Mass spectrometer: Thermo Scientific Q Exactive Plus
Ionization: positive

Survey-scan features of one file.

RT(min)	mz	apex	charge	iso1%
12.25	742.904	4.9e5	-	-
12.26	200.237	2.4e6	1	11
12.26	694.881	7.3e5	-	-
12.26	684.126	6.8e5	-	-
12.26	672.868	5.7e5	-	-
12.27	256.263	1.5e6	-	-
12.27	424.290	5.6e5	-	-
12.28	803.093	6.1e5	3	98
12.30	409.162	1.0e6	-	-
12.30	759.402	9.7e5	-	-
12.30	259.190	9.0e5	-	-
12.30	744.393	8.7e5	3	110
12.30	223.169	7.7e5	-	-
12.30	773.744	7.4e5	3	107
12.30	788.418	6.7e5	3	89
12.30	759.738	6.6e5	-	-
12.30	241.180	6.2e5	-	-
12.31	172.169	1.7e6	-	-
12.31	700.367	1.2e6	3	111
12.31	715.042	1.1e6	3	103
12.31	729.718	1.1e6	3	90
12.31	431.276	1.1e6	-	-
12.31	258.279	7.5e5	-	-
12.31	383.331	5.5e5	-	-
12.31	749.387	5.3e5	-	-
12.31	401.341	5.3e5	-	-
12.31	793.413	5.0e5	-	-
12.32	375.289	3.6e6	1	23
12.32	244.263	1.5e6	1	14
12.32	671.016	1.3e6	3	103
12.32	656.341	1.2e6	3	91
12.32	685.691	1.2e6	3	106
12.32	332.316	1.0e6	-	-
12.32	339.268	1.0e6	-	-
12.32	302.269	1.0e6	-	-
12.32	304.284	7.7e5	-	-
12.32	399.325	7.5e5	-	-
12.32	572.400	7.4e5	1	30
12.32	953.983	7.3e5	-	-
12.32	719.702	5.8e5	3	86
12.32	705.027	5.7e5	3	78
12.34	558.421	3.5e6	1	31
12.34	541.394	1.2e6	1	32
12.34	568.144	9.2e5	-	-
12.34	641.665	8.0e5	3	89
12.34	887.442	7.7e5	2	89
12.34	909.455	6.7e5	2	91
12.34	442.319	6.2e5	2	36
12.34	931.468	6.2e5	2	79
12.34	690.352	5.6e5	3	93
12.34	464.332	5.4e5	2	43
12.34	486.345	5.2e5	2	48
12.34	563.376	5.1e5	1	30
12.35	470.332	3.7e6	1	26
12.35	843.416	1.2e6	2	75
12.35	453.305	9.8e5	1	23
12.35	865.429	8.3e5	2	100
12.35	329.232	7.5e5	-	-
12.35	612.315	6.7e5	-	-
12.35	311.221	6.2e5	-	-
12.35	534.345	6.2e5	-	-
12.35	626.990	6.0e5	3	109
12.35	508.357	5.0e5	2	64
12.35	661.000	4.8e5	3	124
12.35	193.049	4.8e5	-	-
12.35	597.974	4.7e5	3	67
12.36	777.377	1.5e6	2	82
12.36	799.390	1.2e6	2	81
12.36	821.402	1.0e6	2	86
12.36	583.299	6.2e5	-	-
12.36	568.289	5.6e5	-	-
12.38	733.350	2.0e6	2	70
12.38	755.364	1.6e6	2	79
12.39	595.144	4.2e6	1	29
12.39	612.170	3.9e6	1	32
12.39	689.324	2.4e6	2	64
12.39	667.311	2.4e6	2	73
12.39	711.337	2.1e6	2	71
12.39	297.170	1.5e6	2	32
12.39	577.133	1.3e6	-	-
12.39	149.023	9.6e5	-	-
12.39	762.353	7.3e5	2	88
12.39	784.366	5.6e5	2	95
12.39	806.379	5.5e5	2	79
12.39	680.811	5.2e5	-	-
12.39	658.798	4.9e5	-	-
12.40	645.298	2.5e6	2	54
12.40	615.314	1.8e6	1	37
12.40	470.383	1.5e6	1	26
12.40	623.285	1.5e6	2	66
12.40	718.327	9.9e5	2	66
12.40	382.243	9.9e5	1	21
12.40	251.128	8.9e5	-	-
12.40	740.340	8.7e5	2	82
12.40	696.314	7.5e5	2	100
12.40	591.317	7.0e5	1	50
12.40	214.253	6.6e5	-	-
12.40	628.272	4.7e5	2	56
12.42	417.336	1.1e6	1	32
12.42	601.272	1.0e6	2	69
12.42	674.301	8.3e5	2	75
12.42	652.288	7.6e5	2	66
12.42	1052.432	7.3e5	1	58
12.42	1096.458	5.8e5	-	-
12.43	391.284	4.3e6	1	24
12.43	656.197	1.7e6	1	33
12.43	639.170	1.5e6	1	27
12.43	920.353	1.2e6	1	49
12.43	876.327	1.1e6	1	50
12.43	832.301	1.1e6	1	42
12.43	964.379	9.4e5	1	50
12.43	579.259	9.2e5	2	53
12.43	788.275	9.1e5	1	44
12.43	557.246	8.4e5	2	46
12.43	1008.406	7.9e5	1	50
12.43	410.238	6.9e5	-	-
12.43	535.233	6.9e5	-	-
12.43	744.249	6.8e5	1	41
12.43	621.159	6.5e5	-	-
12.43	661.152	5.2e5	-	-
12.43	630.275	5.0e5	2	85
12.43	749.204	5.0e5	-	-
12.44	258.279	7.1e5	-	-
12.46	286.274	1.1e6	1	19
12.46	258.134	6.9e5	-	-
12.46	235.118	6.0e5	-	-
12.46	217.107	5.1e5	-	-
12.47	272.295	9.5e5	-	-
12.47	453.357	7.3e5	-	-
12.48	437.193	2.1e6	1	26
12.48	341.259	9.3e5	-	-
12.48	272.258	5.8e5	-	-
12.48	460.269	5.0e5	-	-
12.48	281.138	4.9e5	-	-
12.50	484.347	2.3e6	1	27
12.50	467.321	6.2e5	-	-
12.51	315.253	5.4e5	-	-
12.51	534.345	5.1e5	1	33
12.52	396.259	3.0e6	1	17
12.52	556.405	1.1e6	1	31
12.55	327.008	2.7e6	1	9
12.55	113.964	1.9e6	-	-
12.55	331.002	8.0e5	-	-
12.56	286.310	2.6e6	1	20
12.56	346.332	2.5e6	1	21
12.56	484.363	1.3e6	1	25
12.56	431.315	1.0e6	1	28
12.58	468.316	7.4e5	1	28
12.58	255.195	5.4e5	-	-
12.59	357.278	2.4e6	1	23
12.59	371.326	1.1e6	-	-
12.59	258.279	5.9e5	-	-
12.59	537.378	5.3e5	2	54
12.59	375.289	4.9e5	-	-
12.59	559.392	4.7e5	2	52
12.60	493.352	7.6e5	2	46
12.60	471.340	7.4e5	2	51
12.60	515.365	6.0e5	2	57
12.61	376.259	1.9e6	1	20
12.61	417.336	1.6e6	1	26
12.61	355.263	1.4e6	-	-
12.61	408.310	1.1e6	-	-
12.61	449.326	8.1e5	2	48
12.61	399.325	5.4e5	-	-
12.61	427.315	5.3e5	2	59
12.61	453.347	4.9e5	-	-
12.61	452.373	4.9e5	-	-
12.61	420.331	4.9e5	-	-
12.63	360.311	2.7e6	1	18
12.63	316.285	6.9e5	-	-
12.65	312.290	3.4e6	-	-
12.65	630.441	7.6e5	1	34
12.65	503.336	6.0e5	-	-
12.65	299.269	5.9e5	-	-
12.68	490.170	2.0e6	1	27
12.68	473.144	1.5e6	1	25
12.69	621.417	8.1e5	1	50
12.69	482.332	7.4e5	1	27
12.71	599.435	1.4e6	1	34
12.71	544.368	6.9e5	2	57
12.71	961.449	5.0e5	2	81
12.71	730.523	4.8e5	-	-
12.72	299.148	4.0e6	1	14
12.72	397.200	2.1e6	1	21
12.72	94.048	2.0e6	-	-
12.72	165.075	1.5e6	-	-
12.72	295.117	1.5e6	-	-
12.72	700.476	1.4e6	-	-
12.72	321.206	1.4e6	-	-
12.72	511.346	1.3e6	1	30
12.72	165.091	1.3e6	-	-
12.72	91.054	1.3e6	-	-
12.72	107.085	1.3e6	-	-
12.72	94.159	1.0e6	-	-
12.72	255.582	9.9e5	-	-
12.72	458.253	8.9e5	-	-
12.72	235.069	8.3e5	-	-
12.72	442.171	7.5e5	-	-
12.72	522.355	6.5e5	-	-
12.72	94.046	6.3e5	-	-
